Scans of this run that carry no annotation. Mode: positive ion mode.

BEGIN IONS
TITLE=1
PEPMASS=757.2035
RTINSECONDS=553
87.043 83
99.079 65
101.095 52
117.090 100
157.121 41
175.131 61
233.175 62
247.832 43
409.268 48
438.289 48
438.793 46
447.300 54
467.302 41
467.809 46
496.325 47
505.338 43
621.418 43
679.467 52
END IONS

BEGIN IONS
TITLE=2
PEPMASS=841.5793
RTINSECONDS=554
81.029 9
87.042 43
145.086 7
175.132 12
203.126 13
233.176 7
316.203 6
337.099 9
765.493 9
820.552 12
821.059 22
821.543 10
838.601 11
839.097 10
839.602 27
839.696 6
839.909 9
841.582 100
END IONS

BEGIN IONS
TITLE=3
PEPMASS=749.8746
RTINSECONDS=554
87.042 29
99.078 30
108.084 50
115.075 28
117.089 100
137.106 24
157.121 18
166.126 44
175.131 48
186.123 21
195.146 20
206.139 20
233.176 53
273.192 29
291.220 19
447.289 32
505.338 30
747.489 23
END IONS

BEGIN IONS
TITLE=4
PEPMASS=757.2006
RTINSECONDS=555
87.043 41
99.078 48
101.095 38
115.075 42
117.089 100
157.122 76
175.131 61
186.125 36
215.146 37
233.173 45
247.832 37
380.248 42
409.270 47
447.291 64
467.308 50
505.333 37
679.458 36
737.507 43
END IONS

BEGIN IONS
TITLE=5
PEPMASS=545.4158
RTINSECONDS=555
101.066 7
121.066 8
163.127 4
164.075 6
197.132 6
233.112 16
234.118 5
247.117 4
259.201 4
261.147 7
293.293 4
306.981 5
326.265 5
337.102 4
355.191 6
511.142 5
525.201 4
545.418 100
END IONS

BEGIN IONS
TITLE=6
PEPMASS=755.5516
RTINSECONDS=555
87.044 67
99.079 66
115.075 49
117.091 100
175.134 65
233.174 48
305.869 41
380.250 52
389.250 43
409.270 47
438.291 58
467.313 71
496.334 69
496.835 49
505.340 48
525.352 44
525.861 43
563.372 59
END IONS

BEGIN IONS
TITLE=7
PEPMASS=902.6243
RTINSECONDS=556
87.043 8
99.079 3
117.088 7
175.130 5
186.121 4
244.168 3
447.299 4
587.555 5
679.455 3
898.653 5
899.137 4
899.183 3
899.582 4
899.642 9
900.148 21
900.315 6
900.648 33
902.626 100
END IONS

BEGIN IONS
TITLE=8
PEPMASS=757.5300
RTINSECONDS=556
87.043 82
99.079 75
117.090 100
157.121 71
175.133 92
233.174 92
389.250 55
409.268 98
409.771 59
438.291 87
447.294 82
467.307 57
496.328 78
505.337 72
554.372 60
679.463 55
737.504 59
757.519 72
END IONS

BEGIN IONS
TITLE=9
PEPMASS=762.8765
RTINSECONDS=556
81.028 24
99.078 35
101.070 29
117.089 50
157.121 33
175.134 41
233.173 24
235.161 24
380.753 24
447.292 56
467.305 32
679.460 25
737.501 46
760.020 24
760.534 39
760.890 26
761.040 27
762.875 100
END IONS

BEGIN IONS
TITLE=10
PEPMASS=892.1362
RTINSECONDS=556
81.031 30
115.075 29
117.090 100
157.121 26
175.134 66
186.123 29
215.149 52
233.173 37
244.164 52
302.208 36
331.229 25
360.258 31
505.338 32
563.395 29
679.454 44
737.505 30
795.541 26
889.659 81
END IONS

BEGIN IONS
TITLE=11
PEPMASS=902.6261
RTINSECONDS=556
87.041 2
99.080 2
117.089 5
157.123 2
175.133 3
302.209 2
563.375 2
587.547 2
680.469 2
891.622 2
898.664 2
899.131 3
899.644 4
899.955 3
900.147 22
900.292 3
900.648 25
902.626 100
END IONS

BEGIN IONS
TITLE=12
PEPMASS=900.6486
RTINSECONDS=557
87.043 14
117.089 47
175.143 20
233.171 23
447.289 25
505.335 22
563.382 19
621.413 18
732.648 20
737.505 22
793.528 15
795.556 16
853.586 19
897.665 26
898.172 15
898.661 21
899.133 30
900.646 100
END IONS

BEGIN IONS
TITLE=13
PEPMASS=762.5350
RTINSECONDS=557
87.043 67
99.079 73
101.070 82
117.092 100
175.131 48
233.173 71
235.162 47
267.176 45
313.202 46
380.244 50
438.283 55
447.293 63
496.338 73
563.382 45
679.457 48
737.497 64
760.037 88
760.537 83
END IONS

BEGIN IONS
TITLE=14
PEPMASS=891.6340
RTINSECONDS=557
87.043 22
99.079 18
101.095 32
117.090 100
175.134 51
215.145 40
233.176 44
244.167 48
273.185 32
293.200 20
302.210 20
331.227 21
389.267 23
447.292 24
505.342 20
563.376 22
679.463 29
889.660 51
END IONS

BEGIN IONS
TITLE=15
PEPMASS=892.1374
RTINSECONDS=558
87.042 22
99.079 21
101.094 28
115.075 23
117.090 100
175.132 77
215.147 53
233.177 41
244.167 47
273.185 53
302.207 26
389.252 31
447.298 25
563.378 22
621.417 44
679.460 26
737.506 22
889.658 31
END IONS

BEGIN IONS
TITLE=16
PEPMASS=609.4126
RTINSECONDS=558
81.030 5
99.079 4
117.088 4
175.132 6
186.123 13
215.151 5
233.174 7
267.181 6
273.198 4
302.209 4
325.228 4
337.097 4
467.302 4
505.338 4
563.376 5
606.426 4
607.380 4
609.413 100
END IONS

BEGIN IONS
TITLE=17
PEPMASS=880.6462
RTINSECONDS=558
99.080 24
101.095 18
117.091 100
137.105 19
157.121 28
159.139 19
166.127 17
175.131 64
195.150 33
204.156 29
233.173 86
291.217 17
337.108 19
349.261 29
822.568 15
836.074 15
877.625 16
878.625 26
END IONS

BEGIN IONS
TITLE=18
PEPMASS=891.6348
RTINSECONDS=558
99.078 22
101.095 26
115.075 25
117.091 100
175.132 66
186.124 38
215.145 35
233.175 43
244.167 50
273.187 68
302.209 50
331.231 22
360.250 26
447.296 23
563.380 31
621.415 28
679.455 30
889.652 35
END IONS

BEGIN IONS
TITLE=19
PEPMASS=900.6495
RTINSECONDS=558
115.073 11
117.089 27
175.132 27
389.246 11
447.296 18
505.333 11
563.377 18
621.415 23
622.435 10
679.459 28
680.466 14
737.501 17
738.507 10
795.543 13
853.568 10
897.674 21
899.133 11
900.647 100
END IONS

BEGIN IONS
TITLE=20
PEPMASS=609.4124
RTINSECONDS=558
81.030 5
87.041 4
117.089 10
215.143 8
228.813 3
247.835 3
248.171 3
273.182 3
324.146 2
325.223 2
331.212 2
389.254 3
409.262 3
447.299 5
467.304 4
503.317 3
607.420 4
609.413 100
END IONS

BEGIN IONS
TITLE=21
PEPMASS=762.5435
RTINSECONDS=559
87.043 100
99.078 69
101.070 89
117.090 81
157.123 85
175.131 60
186.123 64
235.160 46
273.182 55
389.253 49
447.294 83
467.311 56
496.327 76
505.337 48
563.386 61
737.503 87
760.034 77
760.535 87
END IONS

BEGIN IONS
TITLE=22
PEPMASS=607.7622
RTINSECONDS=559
81.030 54
117.091 99
175.132 89
186.121 44
247.830 68
267.176 69
273.186 85
286.862 44
305.875 59
319.185 79
320.199 51
331.211 54
447.304 55
505.333 63
604.402 73
604.470 100
605.426 58
605.466 75
END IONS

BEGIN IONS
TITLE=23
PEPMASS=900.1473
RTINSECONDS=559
99.080 9
117.090 13
175.131 8
233.174 7
389.251 5
447.298 8
505.333 11
563.381 12
621.417 7
679.469 11
680.473 5
737.499 11
795.542 9
853.585 5
892.145 5
897.674 11
898.171 9
900.149 100
END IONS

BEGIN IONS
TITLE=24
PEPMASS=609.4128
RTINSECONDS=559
81.028 4
87.041 2
117.091 10
157.104 4
186.120 4
215.140 4
244.166 3
247.829 6
248.170 3
267.174 3
273.182 4
305.874 3
306.209 4
389.245 3
409.273 2
505.344 3
545.367 2
609.411 100
END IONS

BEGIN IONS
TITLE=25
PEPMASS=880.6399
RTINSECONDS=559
87.044 18
99.079 24
101.095 22
108.085 19
115.074 30
117.090 72
137.105 31
157.120 22
159.136 20
166.128 19
175.132 100
204.154 51
233.173 85
262.195 30
291.216 47
292.226 12
320.240 13
349.258 17
END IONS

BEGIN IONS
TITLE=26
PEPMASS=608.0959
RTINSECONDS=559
87.040 50
115.073 76
117.087 76
175.133 52
186.125 100
215.144 81
244.171 74
247.827 89
248.161 60
267.178 46
286.858 76
320.196 47
389.249 54
438.286 64
447.290 85
505.339 92
563.368 47
605.426 64
END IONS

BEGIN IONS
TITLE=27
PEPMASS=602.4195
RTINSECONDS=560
81.030 61
108.085 37
115.075 47
117.091 100
175.129 36
186.120 24
233.175 48
248.163 34
267.178 34
273.189 22
319.185 75
365.133 42
389.249 28
409.273 33
447.295 47
505.330 24
599.407 22
600.435 23
END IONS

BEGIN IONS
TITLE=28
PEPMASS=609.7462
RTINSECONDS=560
81.029 4
99.078 2
117.090 5
175.132 3
186.127 3
244.163 4
247.831 3
248.161 2
267.175 4
286.858 2
302.209 2
305.871 3
380.245 4
389.250 3
447.292 4
505.336 3
506.330 2
609.746 100
END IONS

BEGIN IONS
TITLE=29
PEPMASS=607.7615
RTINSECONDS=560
81.029 53
99.079 54
117.092 32
157.108 32
175.135 51
186.125 100
215.143 60
244.170 41
247.835 45
248.171 32
255.157 27
267.167 30
389.255 48
409.270 30
447.295 33
505.338 38
563.378 39
605.386 29
END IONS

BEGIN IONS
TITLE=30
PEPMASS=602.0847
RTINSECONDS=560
81.028 88
99.081 50
117.090 100
175.135 50
215.146 47
233.174 40
244.167 60
247.828 83
248.163 37
273.184 35
371.243 39
380.247 44
389.250 68
408.261 53
438.283 49
447.289 65
467.310 44
505.332 35
END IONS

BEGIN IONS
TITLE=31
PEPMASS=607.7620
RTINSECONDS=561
81.029 72
117.090 90
186.124 100
215.149 68
244.163 41
247.830 57
267.177 54
273.184 66
286.857 67
363.933 44
389.244 50
409.773 38
505.333 67
506.337 51
563.371 48
605.393 39
605.418 45
605.464 53
END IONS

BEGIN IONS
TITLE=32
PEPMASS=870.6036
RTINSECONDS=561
87.042 72
117.089 7
145.088 15
157.123 9
175.135 7
203.128 21
261.167 9
533.251 11
533.327 10
593.276 21
649.421 11
849.574 33
850.074 14
850.574 18
867.629 26
868.121 24
868.625 10
870.603 100
END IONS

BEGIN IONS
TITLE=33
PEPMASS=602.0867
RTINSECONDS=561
81.030 66
99.078 22
117.088 100
157.104 24
157.119 24
175.131 34
186.122 26
215.144 31
233.178 41
247.831 46
273.189 30
380.245 31
389.251 57
438.288 28
447.292 43
467.315 22
505.333 25
563.374 29
END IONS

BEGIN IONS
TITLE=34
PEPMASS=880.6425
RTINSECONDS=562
87.042 41
99.079 28
101.096 28
108.084 27
115.073 36
117.090 100
137.107 25
157.120 33
159.137 13
166.126 16
175.133 95
204.153 42
233.174 89
262.197 51
291.219 47
291.719 16
349.256 20
407.296 16
END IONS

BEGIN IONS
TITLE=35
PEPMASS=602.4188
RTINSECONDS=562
81.029 94
87.042 52
99.081 68
101.094 52
117.090 55
157.105 44
175.133 79
186.124 86
215.144 67
244.164 74
247.829 97
273.186 49
331.225 54
389.252 79
409.270 58
447.292 100
505.337 44
563.376 51
END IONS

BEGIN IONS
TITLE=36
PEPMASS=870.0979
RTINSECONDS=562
87.043 56
101.095 7
145.085 7
175.133 7
203.128 7
207.125 7
417.252 7
533.261 9
592.269 7
593.276 16
821.055 7
849.578 34
850.070 15
850.577 18
866.590 10
867.640 19
868.129 32
870.101 100
END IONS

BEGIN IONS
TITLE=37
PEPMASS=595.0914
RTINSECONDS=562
81.030 30
87.043 60
99.079 55
108.085 89
117.089 100
137.106 44
166.128 65
175.130 86
186.124 26
195.147 29
195.805 35
215.146 33
233.176 66
244.164 44
310.311 68
389.251 34
447.296 32
505.328 26
END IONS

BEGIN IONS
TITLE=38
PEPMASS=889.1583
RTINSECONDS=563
99.079 54
117.089 100
175.132 56
215.145 70
233.175 51
244.165 54
273.186 69
302.209 58
331.229 48
389.255 61
447.295 72
505.335 55
563.376 61
621.417 62
679.460 62
737.502 54
795.545 45
887.602 84
END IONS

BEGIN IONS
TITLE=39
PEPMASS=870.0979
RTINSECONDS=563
81.029 8
87.042 54
117.088 10
200.119 11
203.128 13
207.126 13
417.245 8
460.227 11
533.249 11
593.277 12
594.276 8
849.583 38
850.071 29
850.577 9
866.102 10
867.644 14
868.136 18
870.099 100
END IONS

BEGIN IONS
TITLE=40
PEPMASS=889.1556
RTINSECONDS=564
99.079 38
101.094 39
117.090 100
157.121 37
175.132 56
186.122 42
215.147 39
233.174 50
244.166 59
273.188 58
302.209 58
447.297 65
505.333 54
563.377 62
621.418 49
679.462 66
737.502 61
887.601 62
END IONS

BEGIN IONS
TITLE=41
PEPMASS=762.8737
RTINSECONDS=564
87.043 33
101.071 32
117.089 24
157.123 32
175.131 19
233.175 31
325.221 18
363.915 18
447.292 22
467.303 22
496.331 28
505.336 21
525.847 20
563.374 20
621.420 21
679.461 22
737.503 30
762.871 100
END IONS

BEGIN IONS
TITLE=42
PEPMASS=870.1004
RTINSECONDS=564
81.031 16
87.042 50
117.090 10
175.131 20
203.126 11
207.121 22
533.246 11
587.358 10
593.273 27
787.028 10
820.536 11
849.578 26
850.064 20
850.567 12
865.575 10
867.620 24
868.124 17
870.101 100
END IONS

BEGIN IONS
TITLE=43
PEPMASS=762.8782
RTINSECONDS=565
87.044 19
99.079 19
101.069 30
115.073 24
117.088 20
175.132 23
267.175 21
305.872 20
389.249 22
438.287 19
438.795 26
467.309 19
467.814 22
563.379 23
621.423 18
679.455 34
737.504 28
762.877 100
END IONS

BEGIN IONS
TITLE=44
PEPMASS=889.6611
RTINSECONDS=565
99.079 46
117.090 100
175.132 71
186.123 44
215.144 48
233.174 45
244.166 55
273.187 55
302.207 57
447.294 52
505.336 49
563.376 48
621.419 60
679.462 54
737.504 52
795.544 50
887.603 62
888.107 70
END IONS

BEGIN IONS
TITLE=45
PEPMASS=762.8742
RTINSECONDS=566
87.043 28
99.080 34
101.070 32
101.096 24
117.091 39
305.872 30
409.268 26
438.290 25
447.295 36
467.305 26
496.831 22
505.335 24
525.345 20
563.384 25
621.411 24
679.458 32
737.507 36
762.872 100
END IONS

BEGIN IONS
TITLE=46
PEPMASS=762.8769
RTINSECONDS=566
99.078 32
101.069 43
117.089 29
175.133 27
389.249 28
409.268 29
438.285 32
447.292 26
467.308 35
496.328 26
525.855 29
563.375 35
621.417 29
679.463 34
680.452 22
737.504 26
761.218 25
762.876 100
END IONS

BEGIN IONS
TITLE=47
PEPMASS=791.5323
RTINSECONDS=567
99.082 9
157.123 8
159.139 7
175.135 9
177.115 5
215.164 7
740.512 6
747.496 7
749.489 6
787.026 8
787.551 8
788.498 6
788.543 14
788.602 6
788.854 6
789.054 22
789.555 30
791.532 100
END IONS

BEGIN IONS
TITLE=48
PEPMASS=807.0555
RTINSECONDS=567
99.080 14
115.071 8
117.092 11
157.124 10
175.131 10
215.146 6
264.179 6
291.218 7
429.282 6
802.598 8
803.558 9
803.610 15
804.076 26
804.432 6
804.585 21
805.080 11
805.538 18
807.057 100
END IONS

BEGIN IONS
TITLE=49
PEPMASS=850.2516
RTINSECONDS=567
115.074 19
223.062 41
225.043 34
285.009 46
299.062 54
300.064 45
355.068 100
356.067 32
359.027 56
371.099 95
372.104 54
373.078 26
373.099 31
429.090 20
445.121 54
503.112 18
807.998 45
846.628 30
END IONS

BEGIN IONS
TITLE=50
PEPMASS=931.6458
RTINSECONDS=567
81.033 5
99.078 4
117.089 7
175.131 6
186.122 4
302.210 3
563.379 9
564.371 4
621.413 4
679.459 3
795.540 5
853.583 3
902.591 3
903.629 4
928.670 5
929.167 11
929.665 14
931.648 100
END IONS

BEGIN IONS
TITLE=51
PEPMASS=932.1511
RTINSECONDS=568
101.070 2
117.086 3
175.131 3
185.114 2
302.210 3
389.260 3
447.290 3
563.368 5
796.550 2
853.588 2
903.135 2
921.147 2
928.659 4
929.171 19
929.671 23
930.169 10
930.636 20
932.150 100
END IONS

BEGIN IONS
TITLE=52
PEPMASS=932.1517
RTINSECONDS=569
175.131 2
244.168 2
291.191 2
447.292 2
534.383 2
563.376 3
679.467 4
737.506 2
795.544 3
844.081 2
853.590 2
928.173 3
928.642 3
929.168 15
929.662 16
930.171 9
930.642 16
932.147 100
END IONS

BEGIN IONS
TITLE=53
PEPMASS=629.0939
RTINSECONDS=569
81.029 7
117.091 5
157.120 5
175.130 8
186.126 7
215.145 5
233.175 10
244.164 5
247.836 7
302.206 7
305.872 6
317.162 5
389.268 5
429.291 5
447.297 5
503.323 5
627.460 5
629.093 100
END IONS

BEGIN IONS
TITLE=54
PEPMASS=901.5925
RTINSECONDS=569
81.029 5
87.042 19
203.127 6
233.173 4
505.331 5
564.370 5
679.466 6
737.490 4
795.541 5
878.595 11
879.098 9
879.596 6
898.163 4
899.120 26
899.267 6
899.620 27
899.953 5
901.599 100
END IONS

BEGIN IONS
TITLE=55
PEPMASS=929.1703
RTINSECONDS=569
87.042 19
99.077 10
115.073 12
117.088 12
175.134 21
186.123 12
233.175 14
273.188 10
313.200 14
447.284 13
505.335 24
621.420 17
622.418 9
679.460 22
795.544 28
926.685 11
927.199 18
929.169 100
END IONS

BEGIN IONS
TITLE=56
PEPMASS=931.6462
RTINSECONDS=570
117.090 3
175.133 2
186.123 1
215.146 2
233.182 1
447.293 2
505.334 3
563.371 2
621.423 2
679.466 2
737.505 2
795.545 2
853.584 2
928.163 2
928.659 3
929.171 25
929.673 22
931.648 100
END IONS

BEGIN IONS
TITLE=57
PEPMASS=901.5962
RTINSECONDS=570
81.029 5
87.044 11
101.096 3
117.089 4
203.128 4
258.167 3
505.332 3
737.503 3
841.914 4
878.598 12
879.090 12
879.624 3
880.096 4
897.672 3
899.122 28
899.630 28
899.880 3
901.600 100
END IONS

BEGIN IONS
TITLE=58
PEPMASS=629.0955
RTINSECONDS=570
81.031 5
87.043 5
99.080 8
117.088 7
186.122 8
215.144 8
244.172 4
247.830 3
267.179 6
302.203 4
389.250 4
409.270 5
447.294 4
505.324 4
545.369 4
564.377 4
627.430 4
629.096 100
END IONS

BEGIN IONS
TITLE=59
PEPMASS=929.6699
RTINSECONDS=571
117.089 14
175.131 12
233.175 9
389.248 10
447.292 14
505.332 23
563.374 19
621.413 18
679.462 20
737.508 16
795.543 15
853.586 15
854.588 8
911.619 10
927.198 13
927.697 12
928.162 16
929.671 100
END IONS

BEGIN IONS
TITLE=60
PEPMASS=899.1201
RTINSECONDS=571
81.029 14
87.042 92
101.097 13
117.088 17
175.132 15
203.121 13
371.237 19
389.250 11
823.532 11
841.928 12
849.554 11
878.596 76
879.102 41
879.597 23
880.111 19
896.659 14
897.144 26
899.121 100
END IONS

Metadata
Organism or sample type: Homo sapiens
MS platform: maXis
Sample: material: feces
Title: Danone fermentation study
